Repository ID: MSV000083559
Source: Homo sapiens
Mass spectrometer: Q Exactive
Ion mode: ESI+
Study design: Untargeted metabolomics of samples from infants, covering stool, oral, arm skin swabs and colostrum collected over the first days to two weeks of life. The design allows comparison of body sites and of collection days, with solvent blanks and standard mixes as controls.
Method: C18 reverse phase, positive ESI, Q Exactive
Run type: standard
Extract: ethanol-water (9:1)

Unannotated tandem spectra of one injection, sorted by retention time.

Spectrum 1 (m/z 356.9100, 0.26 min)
# mz, I(rel)
288.9216, 280
221.9384, 25
220.9348, 619
90.9767, 999

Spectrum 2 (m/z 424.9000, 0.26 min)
# mz, I(rel)
360.8525, 21
288.9217, 395
221.9382, 27
220.9348, 692
158.9643, 33
90.9767, 999

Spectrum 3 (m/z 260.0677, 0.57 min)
# mz, I(rel)
260.0675, 474
237.9084, 140
233.0767, 148
232.0733, 999
215.1106, 25
214.1072, 346
196.0975, 22
123.0803, 31
114.0550, 29
101.0597, 191
84.9600, 68

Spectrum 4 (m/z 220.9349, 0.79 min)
# mz, I(rel)
186.0904, 42
178.1228, 185
163.0389, 50
135.0438, 46
119.0492, 178
90.9767, 999
58.0656, 180

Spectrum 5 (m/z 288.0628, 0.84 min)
# mz, I(rel)
288.0633, 216
272.2886, 21
265.9046, 29
242.1037, 25
237.9312, 23
237.9084, 118
224.0908, 135
220.9346, 311
212.0918, 34
154.0858, 25
108.0130, 22
107.0494, 21
90.9767, 999
84.9600, 33
71.0858, 23

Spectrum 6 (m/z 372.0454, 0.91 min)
# mz, I(rel)
356.0719, 48
355.0707, 125
317.1232, 26
304.0584, 35
287.0073, 47
286.0089, 99
285.0096, 245
278.0786, 200
261.0719, 205
260.0680, 999
233.0771, 111
232.0732, 714
158.0816, 27
133.0859, 50
93.0543, 27
91.0574, 691
90.9769, 27
89.0598, 112
73.0471, 236
65.9983, 23

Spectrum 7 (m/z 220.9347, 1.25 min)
# mz, I(rel)
196.9421, 21
192.1017, 74
186.0902, 76
178.1228, 218
163.0389, 66
135.0441, 57
119.0491, 181
91.0542, 45
90.9767, 999
58.0656, 145

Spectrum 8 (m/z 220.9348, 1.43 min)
# mz, I(rel)
192.1013, 22
186.0901, 23
178.1229, 192
174.9851, 30
163.0390, 90
161.0962, 29
135.0443, 57
119.0493, 189
115.0391, 21
91.0544, 33
90.9767, 999
58.0656, 208

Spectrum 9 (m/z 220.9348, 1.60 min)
# mz, I(rel)
198.0009, 25
178.1226, 176
176.1072, 50
174.9846, 53
163.0759, 50
163.0392, 88
135.0439, 27
119.0492, 152
91.0543, 46
90.9767, 999
58.0656, 150

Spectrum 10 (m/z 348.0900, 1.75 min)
# mz, I(rel)
317.2531, 526
276.0629, 999
141.9302, 585
114.9319, 398
80.9481, 593

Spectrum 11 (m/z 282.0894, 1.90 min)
# mz, I(rel)
282.0896, 180
213.1135, 70
207.0426, 85
206.0390, 999
205.0469, 105
204.0439, 64
188.0283, 38
176.0171, 22
159.0103, 38
158.0069, 464
157.0151, 52
156.0117, 21
125.0907, 96
124.0870, 593
122.0713, 38
109.0478, 51
108.0444, 270
93.0525, 31
92.0495, 184
68.0499, 21

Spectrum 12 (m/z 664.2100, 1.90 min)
# mz, I(rel)
387.1248, 179
386.1210, 851
369.1131, 37
368.1105, 190
343.1359, 45
342.1313, 200
340.0789, 37
324.1198, 92
323.0546, 38
301.0720, 90
229.1031, 95
228.0996, 822
211.0922, 116
210.0889, 999
207.0264, 221
191.0313, 27
188.1072, 45
137.0208, 49

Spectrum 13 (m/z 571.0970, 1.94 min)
# mz, I(rel)
302.0750, 137
301.0723, 999
293.0132, 161
146.0688, 34

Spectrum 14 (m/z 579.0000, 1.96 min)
# mz, I(rel)
579.0056, 105
470.7615, 23
372.1728, 21
363.0113, 242
346.0020, 79
345.0003, 915
326.9915, 146
309.9885, 81
308.9873, 372
308.1507, 25
302.0761, 102
301.0725, 999
290.0119, 40
274.8383, 22
272.0010, 87
271.0317, 49
229.2437, 23
156.0117, 109
147.0999, 22
146.0696, 44
58.9956, 29

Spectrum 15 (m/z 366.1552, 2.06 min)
# mz, I(rel)
206.1175, 123
193.1053, 125
192.1019, 999
90.9767, 49

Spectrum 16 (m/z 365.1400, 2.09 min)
# mz, I(rel)
365.1360, 999
336.1098, 58
318.0962, 220
301.9914, 49
206.1171, 110
192.1020, 455
143.1248, 47
57.0703, 60

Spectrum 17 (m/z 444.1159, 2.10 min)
# mz, I(rel)
444.1148, 999
423.6972, 60
359.0291, 67
299.1353, 53
298.1293, 222
266.1415, 262
232.9282, 81
113.8473, 50
91.0575, 69
73.0470, 60

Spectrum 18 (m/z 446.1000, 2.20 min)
# mz, I(rel)
446.1036, 999
418.0721, 20
416.1164, 23
415.1129, 107
359.0292, 39
358.9883, 94
286.1309, 155
285.1214, 26
269.1283, 79
254.1416, 168
253.1338, 156
247.7527, 20
241.1320, 28
225.1381, 27
225.1013, 25
167.0556, 22
162.0909, 27
152.1068, 26
140.0678, 31
134.0965, 29
91.0571, 24
73.0475, 25

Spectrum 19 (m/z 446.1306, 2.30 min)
# mz, I(rel)
446.1319, 999
253.1331, 271
131.5667, 72
91.0575, 300
82.6114, 59
61.6112, 54

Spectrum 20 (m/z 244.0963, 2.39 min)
# mz, I(rel)
244.0968, 999
215.0217, 28
202.0694, 16
197.0123, 130
169.0846, 14
125.0966, 21
123.1169, 13
111.0022, 15
100.0846, 13

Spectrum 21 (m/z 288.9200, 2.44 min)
# mz, I(rel)
272.0912, 24
244.0967, 113
228.1019, 39
220.9347, 207
123.0794, 28
90.9767, 999

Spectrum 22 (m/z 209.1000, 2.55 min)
# mz, I(rel)
209.0964, 111
168.0767, 41
167.0132, 25
162.0075, 47
150.0664, 46
145.0009, 24
143.9969, 445
131.0493, 123
125.9863, 217
120.9809, 55
103.0543, 70
102.9703, 184
84.9599, 999

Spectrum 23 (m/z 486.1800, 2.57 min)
# mz, I(rel)
486.1799, 297
356.0478, 90
355.0442, 556
253.1330, 218
221.7569, 49
140.0682, 999
109.9396, 46
90.9769, 84
78.9091, 51
64.0392, 47
53.9365, 38

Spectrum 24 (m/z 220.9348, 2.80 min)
# mz, I(rel)
178.1225, 123
174.9847, 35
119.0495, 113
90.9767, 999
59.0496, 26
58.0656, 118

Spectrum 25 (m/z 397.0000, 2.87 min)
# mz, I(rel)
397.0037, 307
289.0143, 24
271.8751, 23
268.9968, 56
267.9940, 778
225.9337, 24
221.0307, 100
220.0273, 999
213.1131, 24
206.0480, 102
205.0362, 112
204.0323, 917
194.1121, 23
180.0326, 109
169.0633, 42
155.0079, 25
130.0172, 49
120.0724, 23

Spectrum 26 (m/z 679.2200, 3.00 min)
# mz, I(rel)
584.6234, 41
353.1189, 154
352.1154, 999
351.1037, 268
350.0995, 271
274.8013, 32
174.9576, 27
111.0332, 29
67.0358, 25
54.0242, 22

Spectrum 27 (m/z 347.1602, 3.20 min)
# mz, I(rel)
302.1022, 111
275.0739, 176
274.0707, 999
257.0633, 73
256.0604, 459
80.9482, 77

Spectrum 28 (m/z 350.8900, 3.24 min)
# mz, I(rel)
334.1054, 258
300.9158, 71
282.9036, 240
279.0916, 62
220.9349, 71
219.1709, 59
149.0594, 117
124.9346, 57
95.1044, 64
93.8572, 55
90.9766, 999
63.0701, 62

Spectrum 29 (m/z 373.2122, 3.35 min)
# mz, I(rel)
300.1227, 94
287.1102, 44
286.1070, 195
269.1000, 79
268.0966, 483
75.1000, 44
74.0967, 999

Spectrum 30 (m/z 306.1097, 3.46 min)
# mz, I(rel)
306.1088, 999
197.7962, 52
107.9669, 256
90.9769, 462
59.0498, 56

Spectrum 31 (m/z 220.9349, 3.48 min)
# mz, I(rel)
178.1226, 126
163.0389, 30
161.0961, 21
119.0493, 55
90.9767, 999
87.0445, 25
58.0657, 39

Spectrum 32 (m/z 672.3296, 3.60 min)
# mz, I(rel)
315.1413, 73
314.1381, 387
287.1104, 38
286.1070, 259
269.0999, 145
268.0966, 999

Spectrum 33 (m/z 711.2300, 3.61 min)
# mz, I(rel)
417.1052, 47
416.1019, 237
399.0945, 195
398.0913, 999
370.0600, 53
346.0964, 25
334.0958, 38
328.0855, 26
316.0854, 146
298.0742, 31

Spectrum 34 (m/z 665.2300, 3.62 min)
# mz, I(rel)
353.0957, 172
352.0927, 999
337.1234, 115
336.1203, 546

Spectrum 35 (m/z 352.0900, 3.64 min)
# mz, I(rel)
342.1176, 613
334.1043, 147
333.1118, 999
328.1007, 154
319.0958, 277
316.0853, 39
314.0860, 116
305.0794, 156
286.1091, 28
268.0963, 199
230.1409, 32
149.0603, 27
90.9767, 179
80.9480, 64

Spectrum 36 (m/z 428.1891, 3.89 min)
# mz, I(rel)
364.1457, 90
359.1428, 101
346.1362, 45
342.1340, 140
341.1310, 999
324.1218, 48
323.1196, 335
195.9591, 23
190.9532, 423
172.9428, 600
154.9322, 200
136.9221, 71
56.9653, 25

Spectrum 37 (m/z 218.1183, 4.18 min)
# mz, I(rel)
218.1174, 999
177.1138, 26
177.0182, 26
176.1181, 23
173.0823, 132
172.9532, 218
162.0915, 26
155.0711, 31
154.9423, 43
90.9768, 197
87.0445, 48
82.9451, 218
80.9481, 444
61.0856, 19

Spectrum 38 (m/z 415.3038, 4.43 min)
# mz, I(rel)
415.3032, 999
364.6887, 20
220.9350, 80
119.0853, 153
90.9768, 159
82.9451, 36
80.9481, 99
64.9777, 34

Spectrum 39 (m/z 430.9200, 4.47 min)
# mz, I(rel)
226.9514, 576
158.9643, 640
155.9160, 31
154.8484, 31
135.0807, 32
119.0857, 171
118.9766, 34
90.9767, 999
80.9482, 127

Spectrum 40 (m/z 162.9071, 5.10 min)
# mz, I(rel)
147.0917, 80
136.0869, 34
132.9901, 22
124.0750, 20
123.0917, 102
123.0788, 49
123.0117, 40
122.0716, 81
121.0160, 63
106.0369, 82
105.0336, 999
95.0604, 34
90.9765, 61
82.0652, 40
